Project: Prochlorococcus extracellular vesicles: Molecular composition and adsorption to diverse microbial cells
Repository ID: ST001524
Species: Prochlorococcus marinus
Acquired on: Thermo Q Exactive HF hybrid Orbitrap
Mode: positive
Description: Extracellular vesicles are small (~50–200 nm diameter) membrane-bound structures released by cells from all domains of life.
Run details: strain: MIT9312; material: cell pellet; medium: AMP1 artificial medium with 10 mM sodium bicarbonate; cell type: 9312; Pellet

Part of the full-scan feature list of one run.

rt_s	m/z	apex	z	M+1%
843	336.001	1.8e5	-	-
843	367.971	1.8e5	-	-
843	249.020	1.7e5	-	-
843	609.863	1.5e5	1	36
843	161.970	1.4e5	-	-
843	814.902	1.2e5	-	-
843	711.991	1.1e5	-	-
843	626.889	1.1e5	-	-
843	815.857	1.1e5	-	-
843	678.887	1.0e5	-	-
843	881.487	9.7e4	-	-
843	510.846	8.7e4	-	-
843	581.865	8.6e4	-	-
843	223.005	8.0e4	-	-
843	116.001	7.5e4	-	-
843	115.060	6.9e4	-	-
843	713.888	6.9e4	-	-
843	134.025	6.5e4	-	-
843	817.852	6.5e4	-	-
843	252.965	6.2e4	-	-
844	292.942	5.6e5	-	-
844	365.011	5.5e5	-	-
844	135.024	3.6e5	-	-
844	575.977	3.5e5	-	-
844	469.918	2.9e5	-	-
844	460.983	2.5e5	-	-
844	699.907	2.5e5	-	-
844	218.975	2.4e5	-	-
844	250.026	1.5e5	-	-
844	179.010	1.3e5	-	-
844	264.031	1.2e5	-	-
844	880.488	1.1e5	-	-
844	301.028	1.1e5	-	-
844	826.886	9.8e4	-	-
844	596.996	8.7e4	-	-
844	135.032	7.9e4	-	-
844	826.984	7.0e4	-	-
844	683.830	6.0e4	-	-
844	134.027	5.8e4	-	-
844	252.977	3.4e5	-	-
844	293.991	2.0e5	-	-
844	597.959	1.8e5	-	-
844	364.013	1.6e5	-	-
844	482.966	1.5e5	-	-
844	345.989	1.4e5	-	-
844	598.892	1.2e5	-	-
844	247.025	1.2e5	-	-
844	115.557	1.1e5	-	-
844	765.494	1.1e5	-	-
844	650.500	1.0e5	-	-
844	483.898	1.0e5	-	-
844	232.991	1.0e5	-	-
844	448.899	9.2e4	-	-
844	690.971	9.2e4	-	-
844	577.973	8.2e4	-	-
844	498.863	7.9e4	-	-
844	827.946	7.1e4	-	-
844	294.938	6.3e4	-	-
844	724.856	5.8e4	-	-
845	367.958	2.3e5	1	18
845	94.546	2.2e5	-	-
845	395.950	1.8e5	-	-
845	296.972	1.2e5	-	-
845	261.997	9.3e4	-	-
845	279.961	6.8e4	-	-
846	352.928	3.2e5	-	-
846	368.942	2.1e5	-	-
846	583.916	1.6e5	-	-
846	321.983	8.7e4	-	-
846	623.045	8.6e4	-	-
846	370.939	6.6e4	-	-
846	738.039	6.2e4	-	-
847	262.034	5.2e5	-	-
847	394.955	2.1e5	-	-
847	700.865	1.7e5	-	-
847	284.053	1.4e5	-	-
847	168.065	9.4e4	-	-
847	766.493	8.4e4	-	-
847	725.955	7.2e4	-	-
848	508.052	1.0e5	-	-
849	140.011	5.3e5	-	-
849	137.983	2.4e5	-	-
849	610.962	1.4e5	-	-
849	393.057	1.4e5	-	-
849	541.937	1.2e5	-	-
849	261.005	1.1e5	-	-
849	222.008	6.8e4	-	-
849	112.062	6.0e4	-	-
849	144.081	6.0e4	-	-
850	127.039	6.7e5	1	7
850	422.000	4.0e5	-	-
850	207.005	3.7e5	-	-
850	98.985	3.2e5	-	-
850	495.968	3.0e5	1	21
850	109.029	1.7e5	-	-
850	260.053	1.0e5	-	-
850	99.044	7.2e4	-	-
850	280.958	5.9e4	-	-
851	243.026	6.8e5	-	-
851	204.995	3.7e5	-	-
